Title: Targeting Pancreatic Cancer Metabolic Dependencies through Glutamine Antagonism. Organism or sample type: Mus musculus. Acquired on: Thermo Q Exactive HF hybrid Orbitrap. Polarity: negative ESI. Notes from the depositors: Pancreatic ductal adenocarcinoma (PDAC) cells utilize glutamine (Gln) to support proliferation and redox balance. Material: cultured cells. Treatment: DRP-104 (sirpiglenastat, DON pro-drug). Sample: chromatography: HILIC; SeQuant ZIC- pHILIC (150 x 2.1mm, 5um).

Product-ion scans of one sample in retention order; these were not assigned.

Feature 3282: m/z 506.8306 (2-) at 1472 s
56.995 29
59.984 6
77.993 4
78.000 6
78.014 13
78.024 10
78.030 4
78.035 3
110.450 4
110.457 4
121.849 4
121.875 12
121.900 16
121.919 12
121.940 4
162.959 3
188.939 51
206.949 13
294.904 13
400.868 100
487.569 8
506.833 68

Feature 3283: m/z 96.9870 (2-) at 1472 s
52.902 5
56.995 100
57.271 4
58.975 4
77.979 5
77.988 9
77.992 9
78.000 16
78.005 13
78.013 17
78.023 26
78.033 8
78.039 8
78.958 13
78.966 14
100.108 5
110.320 8
110.328 11

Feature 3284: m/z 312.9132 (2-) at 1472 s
56.995 34
77.993 29
78.003 88
78.008 31
78.012 48
78.017 37
78.024 88
78.036 48
110.077 30
110.085 36
121.857 31
121.876 100
121.884 30
121.893 78
121.904 52
121.916 91
121.941 34
128.396 33
188.939 89
211.856 74
294.904 95
301.526 30

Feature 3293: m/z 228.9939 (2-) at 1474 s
56.995 15
59.984 11
78.026 2
121.876 2
121.899 3
162.960 5
188.939 100
206.950 21

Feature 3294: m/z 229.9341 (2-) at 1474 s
56.995 14
59.984 7
60.988 6
77.988 5
78.000 13
78.012 10
78.022 11
78.028 4
78.037 5
110.669 4
121.848 4
121.871 13
121.896 14
121.916 13
121.924 4
162.960 3
188.940 14
189.942 100
206.949 4
207.953 20
209.798 14
229.936 9

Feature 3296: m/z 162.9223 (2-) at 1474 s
56.995 88
59.984 5
60.992 6
78.003 3
78.024 6
96.987 3
121.868 3
121.890 5
121.918 5
122.967 100
140.977 23
166.957 20
184.968 6

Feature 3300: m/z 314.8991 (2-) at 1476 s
56.995 21
59.984 14
78.000 11
78.006 13
78.016 16
78.019 9
78.023 17
78.037 9
110.966 9
121.866 9
121.876 21
121.887 9
121.896 32
121.912 11
121.923 17
188.939 100
206.950 14
210.810 22
228.932 37
294.903 20
400.869 51
487.601 12

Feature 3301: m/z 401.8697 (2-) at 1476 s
56.995 36
59.984 10
77.989 6
78.002 13
78.011 8
78.016 5
78.022 7
78.028 8
110.680 4
110.688 4
121.871 11
121.880 5
121.898 16
121.918 14
188.939 22
189.943 9
211.540 8
294.904 26
295.908 34
301.484 4
313.918 10
401.872 100

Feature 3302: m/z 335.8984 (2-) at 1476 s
56.995 41
77.990 10
78.000 21
78.011 17
78.020 10
78.025 28
78.037 8
110.480 10
110.488 9
121.852 9
121.873 28
121.895 31
121.909 9
121.920 24
121.936 9
188.939 18
189.941 21
211.385 18
294.905 9
295.907 100
313.918 26
335.900 100

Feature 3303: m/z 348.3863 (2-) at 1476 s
56.995 33
77.989 18
78.001 52
78.013 48
78.024 52
78.033 29
110.363 23
121.873 60
121.898 63
121.905 37
121.917 54
188.939 100
189.942 26
206.950 23
210.355 32
210.381 35
294.903 57
295.908 20
312.915 19
400.869 29
401.873 33
487.604 25

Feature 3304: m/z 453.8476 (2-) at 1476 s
56.995 33
77.992 21
78.003 43
78.013 32
78.026 50
78.039 18
110.119 17
121.851 18
121.870 18
121.881 27
121.901 49
121.915 23
121.926 20
121.941 16
128.444 17
188.939 98
206.949 30
210.365 45
294.903 18
400.869 100
453.850 70
487.616 17

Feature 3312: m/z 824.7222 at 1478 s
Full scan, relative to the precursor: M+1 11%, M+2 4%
77.992 6
78.000 8
78.006 4
78.015 11
78.019 6
78.026 13
78.031 4
78.038 7
110.967 5
110.976 4
121.856 4
121.874 14
121.890 6
121.901 12
121.912 8
121.924 8
162.960 5
188.939 100
206.950 22
294.904 9
487.577 9
824.726 6

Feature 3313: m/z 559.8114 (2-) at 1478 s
56.995 16
77.991 15
78.004 28
78.017 20
78.022 14
78.027 31
78.037 16
110.604 11
110.613 12
121.875 32
121.898 40
121.918 32
121.930 11
188.939 100
206.949 15
213.506 11
213.529 13
294.904 17
358.371 11
400.868 26
487.608 17
559.813 17

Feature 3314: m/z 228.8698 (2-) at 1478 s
56.995 16
59.984 11
162.959 5
188.889 2
188.939 100
206.950 19

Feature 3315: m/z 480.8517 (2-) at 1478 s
56.995 20
59.984 5
77.991 8
78.002 16
78.013 16
78.023 9
78.028 8
78.036 7
110.361 7
121.874 20
121.896 22
121.913 7
121.924 11
121.941 6
188.939 53
206.950 13
211.163 12
294.904 7
400.869 100
480.854 33
487.553 9
506.834 6

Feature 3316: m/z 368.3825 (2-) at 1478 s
56.994 24
77.991 28
77.999 30
78.005 30
78.013 57
78.025 64
78.036 24
110.129 23
121.870 44
121.898 79
121.919 58
121.942 23
188.939 100
189.942 27
211.138 23
294.903 28
295.908 29
334.896 33
335.899 23
400.866 36
401.872 40
487.606 34

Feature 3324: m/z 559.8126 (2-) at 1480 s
56.995 19
78.002 29
78.011 11
78.017 24
78.023 17
78.029 19
111.140 11
121.873 31
121.891 21
121.902 31
121.915 20
121.925 14
162.960 11
188.939 100
206.950 20
210.359 14
210.383 32
294.904 19
400.868 32
487.535 11
487.619 11
559.818 41

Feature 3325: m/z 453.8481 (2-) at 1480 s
56.995 28
59.984 8
77.990 8
78.002 20
78.014 14
78.024 21
78.033 8
110.781 8
121.868 12
121.879 9
121.892 23
121.911 9
121.922 12
121.940 7
129.211 7
188.939 100
206.950 26
211.388 15
294.905 19
400.868 65
453.851 75
506.831 12

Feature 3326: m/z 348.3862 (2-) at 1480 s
56.995 26
78.004 40
78.012 30
78.024 44
78.035 19
110.505 17
121.879 26
121.896 57
121.905 23
121.919 49
182.680 17
188.939 100
189.943 31
206.950 24
210.362 17
210.387 26
294.904 56
295.908 35
348.389 26
400.866 38
401.872 29
487.596 22

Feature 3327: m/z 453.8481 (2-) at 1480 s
56.995 23
59.984 11
77.991 8
78.003 15
78.009 7
78.015 10
78.024 20
78.038 7
110.344 7
121.867 13
121.890 18
121.902 10
121.919 20
188.939 100
206.950 24
294.904 22
312.916 7
357.498 7
400.868 71
453.851 64
487.575 12
506.834 10

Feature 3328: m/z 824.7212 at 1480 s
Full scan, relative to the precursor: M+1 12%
56.994 5
77.990 4
77.998 6
78.004 7
78.012 9
78.023 12
78.033 6
110.078 6
121.850 3
121.865 4
121.875 12
121.890 10
121.911 8
121.922 5
162.959 5
181.958 3
188.939 100
206.950 24
294.904 9
487.577 8
663.181 4
824.724 8

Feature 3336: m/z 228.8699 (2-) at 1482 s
56.995 13
59.984 9
162.959 5
188.939 100
206.950 20

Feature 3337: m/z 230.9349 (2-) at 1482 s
56.995 19
59.984 7
77.991 7
78.000 13
78.005 8
78.015 10
78.019 10
78.027 9
78.031 9
110.703 6
110.711 6
121.850 6
121.877 13
121.895 23
121.904 7
121.919 16
121.927 7
188.939 35
190.943 100
206.950 9
208.954 27
230.938 6

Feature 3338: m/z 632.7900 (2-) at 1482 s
56.995 12
77.989 10
77.998 10
78.003 27
78.012 11
78.019 20
78.023 23
78.035 11
110.449 17
110.458 10
121.871 30
121.899 38
121.911 10
121.921 24
188.939 100
206.950 22
209.523 10
209.546 36
294.903 16
400.867 15
487.607 11
632.791 15

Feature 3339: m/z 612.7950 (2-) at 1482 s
56.995 19
59.984 6
78.000 3
78.005 2
78.012 3
78.027 5
78.035 2
121.868 3
121.880 2
121.892 4
121.903 2
121.921 4
121.938 2
162.959 6
188.939 100
206.950 18
210.826 4
294.904 3
400.868 44
506.833 20
612.797 37

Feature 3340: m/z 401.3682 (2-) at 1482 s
56.995 92
59.984 31
78.003 60
78.013 47
78.026 58
78.031 24
78.037 27
110.079 23
121.875 55
121.893 43
121.903 37
121.913 31
121.917 47
121.928 22
188.939 100
189.942 22
210.793 25
210.817 50
294.904 68
295.909 50
301.529 21
401.371 71

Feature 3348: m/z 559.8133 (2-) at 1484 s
56.995 14
77.997 11
78.002 16
78.009 9
78.014 9
78.018 12
78.023 26
111.166 8
111.175 12
121.849 9
121.862 10
121.870 23
121.892 32
121.912 19
188.939 100
206.949 21
210.191 30
294.903 16
400.868 33
487.591 12
506.832 8
559.814 36

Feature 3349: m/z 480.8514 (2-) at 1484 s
56.995 22
59.984 6
77.991 5
78.001 14
78.011 8
78.025 17
78.037 5
110.804 6
121.852 6
121.871 14
121.891 13
121.902 5
121.919 16
183.158 5
188.939 50
206.950 10
294.904 11
400.868 100
440.863 5
480.853 42
487.543 6
506.836 9

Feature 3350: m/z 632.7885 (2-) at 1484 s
56.995 14
77.991 12
78.001 29
78.011 13
78.016 13
78.023 21
78.028 17
78.035 11
110.526 12
121.873 33
121.891 16
121.901 19
121.914 22
121.926 16
188.939 100
206.949 13
209.820 35
294.902 16
400.869 15
487.614 13
612.798 10
632.792 16

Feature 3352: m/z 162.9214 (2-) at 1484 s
56.995 94
59.984 5
60.992 4
77.990 2
78.002 5
78.015 3
78.018 4
78.024 5
78.034 2
96.987 4
121.870 5
121.895 7
121.913 4
121.932 2
122.942 2
122.967 100
140.977 23
166.957 22
184.967 5

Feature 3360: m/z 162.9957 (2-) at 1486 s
56.995 90
59.984 5
60.992 6
77.993 4
78.003 9
78.007 3
78.016 4
78.021 6
78.028 5
78.038 3
96.987 4
111.079 3
121.875 7
121.884 3
121.893 8
121.903 3
121.915 8
121.937 3
122.967 100
140.977 21
166.957 21
184.967 7

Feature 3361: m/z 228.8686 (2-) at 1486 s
56.995 13
59.984 9
162.959 5
188.939 100
188.985 2
206.950 20

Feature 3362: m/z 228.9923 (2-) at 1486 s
56.995 15
59.984 11
78.003 2
121.873 3
162.960 6
188.939 100
206.950 20

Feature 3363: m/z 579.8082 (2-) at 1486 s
56.995 18
77.991 11
78.004 20
78.012 21
78.018 16
78.023 13
78.028 14
78.038 13
110.588 12
110.596 12
121.878 22
121.892 28
121.905 21
121.914 15
121.924 18
188.939 100
206.950 23
210.819 30
294.903 24
400.869 25
487.545 15
579.809 21

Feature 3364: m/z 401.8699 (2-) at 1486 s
56.995 34
59.984 8
77.998 6
78.004 6
78.015 6
78.023 8
78.036 6
121.870 10
121.891 8
121.902 4
121.918 11
121.943 4
128.641 4
188.939 18
189.943 9
206.950 5
210.809 10
294.904 20
295.908 33
312.914 6
313.917 10
401.872 100

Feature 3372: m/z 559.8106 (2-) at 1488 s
56.995 28
59.984 12
78.000 10
78.006 24
78.015 27
78.020 10
78.027 33
78.039 11
111.143 13
121.868 11
121.879 29
121.898 44
121.907 11
121.921 35
121.944 10
162.958 9
188.939 100
206.950 16
294.904 19
400.868 39
487.562 18
559.814 32

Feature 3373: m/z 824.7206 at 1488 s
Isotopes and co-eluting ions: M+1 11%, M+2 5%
77.990 4
78.000 9
78.006 5
78.012 6
78.017 5
78.026 14
78.034 4
78.039 5
121.853 4
121.873 13
121.883 4
121.895 14
121.922 12
121.938 4
162.960 6
188.939 100
206.950 22
210.832 13
294.904 10
358.892 4
487.595 8
824.721 11

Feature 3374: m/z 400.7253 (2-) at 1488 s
56.995 62
59.984 22
77.990 2
78.000 2
78.005 4
78.014 5
78.022 2
78.027 4
110.601 3
121.879 4
121.897 7
121.912 2
121.922 5
162.960 3
182.833 2
188.939 56
206.950 11
210.832 5
268.924 2
294.904 100
312.914 25
356.903 2

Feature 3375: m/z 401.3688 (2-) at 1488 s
56.995 96
59.984 54
77.992 25
77.997 20
78.005 44
78.012 38
78.018 33
78.023 41
78.028 28
78.038 23
110.453 41
121.874 67
121.900 73
121.920 70
188.939 100
189.943 34
206.949 32
209.753 85
294.904 77
295.907 64
312.913 23
401.369 62

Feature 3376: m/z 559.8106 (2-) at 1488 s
56.995 14
59.984 10
78.005 28
78.017 22
78.022 11
78.026 25
78.032 12
110.172 12
121.873 22
121.885 11
121.891 11
121.896 33
121.908 20
121.925 27
188.939 100
206.949 16
209.730 14
209.755 24
294.904 19
400.870 29
487.558 12
559.817 32

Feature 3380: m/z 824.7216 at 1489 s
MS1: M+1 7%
56.995 6
59.984 4
77.993 4
78.004 13
78.014 11
78.023 5
78.028 7
78.036 6
110.909 4
121.853 4
121.875 13
121.895 14
121.911 6
121.922 12
121.937 4
162.960 4
188.939 100
206.950 21
211.169 12
294.905 8
487.595 7
824.729 7

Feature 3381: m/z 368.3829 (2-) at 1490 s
56.995 37
78.003 53
78.021 36
78.027 29
78.032 22
110.632 21
121.856 22
121.872 57
121.882 18
121.898 64
121.917 52
182.882 20
188.939 100
189.942 32
294.903 37
295.907 31
334.895 31
335.901 23
368.383 21
400.867 33
401.871 38
487.606 29

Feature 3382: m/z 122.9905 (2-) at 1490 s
51.057 8
56.995 98
59.984 100
66.359 9
67.415 9
72.931 10
73.970 12
77.990 17
77.997 10
78.000 19
78.006 33
78.012 13
78.016 29
78.021 27
78.024 32
78.029 17
78.037 19
78.042 10
82.275 8
101.749 8
110.497 20
110.505 20

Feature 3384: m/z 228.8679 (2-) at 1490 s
56.995 14
59.984 10
162.959 5
188.939 100
206.950 21

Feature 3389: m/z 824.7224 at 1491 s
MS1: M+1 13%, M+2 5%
56.995 4
77.990 4
78.003 15
78.011 5
78.017 9
78.022 4
78.028 11
78.038 6
110.844 6
121.857 5
121.873 14
121.900 17
121.921 14
121.943 6
188.939 100
206.950 19
210.812 7
210.835 6
294.904 9
359.128 4
487.569 9
824.723 8

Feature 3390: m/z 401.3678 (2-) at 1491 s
56.995 94
59.984 41
78.000 53
78.006 40
78.012 44
78.017 33
78.026 93
110.548 35
121.872 79
121.895 100
121.905 27
121.912 34
121.923 71
182.742 31
188.939 92
189.942 27
212.136 33
212.160 32
294.905 80
295.908 62
301.484 27
401.370 50

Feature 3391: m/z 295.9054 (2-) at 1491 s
56.995 43
59.984 17
78.002 46
78.007 22
78.016 30
78.026 37
78.037 25
110.360 18
110.368 17
121.875 49
121.883 17
121.901 44
121.922 35
121.931 17
121.943 22
188.939 95
189.943 100
190.943 18
206.951 18
207.952 21
295.908 75
313.918 27

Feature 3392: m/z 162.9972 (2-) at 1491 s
56.995 89
59.984 6
60.992 5
77.992 4
77.999 4
78.005 9
78.012 4
78.018 8
78.026 12
78.032 3
78.037 4
96.987 4
110.308 5
110.316 4
121.868 3
121.875 12
121.901 14
121.920 11
122.967 100
140.977 26
166.957 15
184.968 4

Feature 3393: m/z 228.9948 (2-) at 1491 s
56.995 15
59.984 10
78.003 3
78.016 2
78.027 3
121.879 2
121.893 2
121.924 2
162.959 6
188.887 2
188.939 100
188.979 2
206.950 20

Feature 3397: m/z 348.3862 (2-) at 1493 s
56.995 39
77.991 16
78.002 49
78.013 48
78.021 17
78.026 50
110.920 20
121.850 17
121.871 36
121.881 16
121.891 44
121.903 32
121.911 15
121.919 58
188.939 100
189.943 26
294.904 57
295.909 22
348.389 18
400.869 33
401.873 34
487.582 38

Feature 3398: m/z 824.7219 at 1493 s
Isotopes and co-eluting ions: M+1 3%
56.995 8
77.969 5
77.990 7
78.002 21
78.014 22
78.024 22
78.039 8
121.840 5
121.872 18
121.888 5
121.897 31
121.916 18
121.945 5
162.960 9
182.900 6
188.939 100
206.950 23
209.763 20
294.903 11
487.369 5
487.558 9
824.727 9

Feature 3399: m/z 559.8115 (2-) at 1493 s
56.995 35
77.968 19
78.004 45
78.010 21
78.016 57
78.024 39
78.038 24
110.455 22
121.865 22
121.874 52
121.886 23
121.895 75
121.907 32
121.923 38
121.940 20
182.589 19
188.939 100
206.950 26
215.954 21
400.867 32
487.597 36
559.817 42

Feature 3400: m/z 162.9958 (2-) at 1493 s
56.995 100
59.984 7
60.992 7
77.981 3
77.992 4
78.003 11
78.013 8
78.021 5
78.027 6
78.035 5
110.393 4
121.845 3
121.866 3
121.876 9
121.897 11
121.912 7
121.939 4
122.967 100
122.991 3
140.977 25
166.957 19
184.967 6

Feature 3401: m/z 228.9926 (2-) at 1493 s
56.995 13
59.984 10
77.999 2
162.959 6
188.939 100
206.950 20

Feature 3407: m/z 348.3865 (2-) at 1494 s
56.995 33
78.005 67
78.015 65
78.022 47
78.028 47
78.036 33
111.075 30
121.853 30
121.875 90
121.893 91
121.904 32
121.919 85
188.939 100
189.942 43
206.949 31
209.743 56
209.769 60
294.903 61
295.906 33
400.868 38
401.873 52
487.548 30

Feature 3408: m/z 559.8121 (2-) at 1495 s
78.003 76
78.007 24
78.011 32
78.016 38
78.022 37
78.028 42
78.032 21
78.039 23
121.872 71
121.882 23
121.889 27
121.900 76
121.912 21
121.923 59
121.943 22
188.939 100
206.948 24
209.738 77
209.762 27
400.869 21
487.571 44
559.812 36

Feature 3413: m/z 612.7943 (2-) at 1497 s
56.995 20
59.984 7
77.991 5
77.996 5
78.003 14
78.012 8
78.023 12
78.039 5
121.853 5
121.879 11
121.895 19
121.917 15
121.938 5
162.960 7
188.939 100
206.950 23
209.528 16
209.552 7
400.868 42
487.598 9
506.833 21
612.799 31

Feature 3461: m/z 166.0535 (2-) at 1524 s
77.984 4
77.990 4
77.995 5
78.005 19
78.016 17
78.024 9
78.029 19
78.037 5
79.956 52
95.710 5
110.407 4
110.415 6
121.857 6
121.878 19
121.897 17
121.913 15
121.923 21
121.937 6
121.946 7
128.783 5
166.054 100
182.525 6

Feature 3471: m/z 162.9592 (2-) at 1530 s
56.995 93
77.984 20
77.994 18
78.003 48
78.012 28
78.018 52
78.025 26
78.030 45
78.037 18
78.042 21
110.442 19
110.452 15
121.878 65
121.895 49
121.906 30
121.919 58
121.943 18
122.966 100
140.978 23
162.959 17
166.957 57
184.967 16

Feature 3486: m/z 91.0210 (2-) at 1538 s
59.966 12
74.990 72
75.961 6
77.992 3
78.003 8
78.009 4
78.014 7
78.020 5
78.028 9
78.033 2
78.038 4
91.021 7
93.000 100
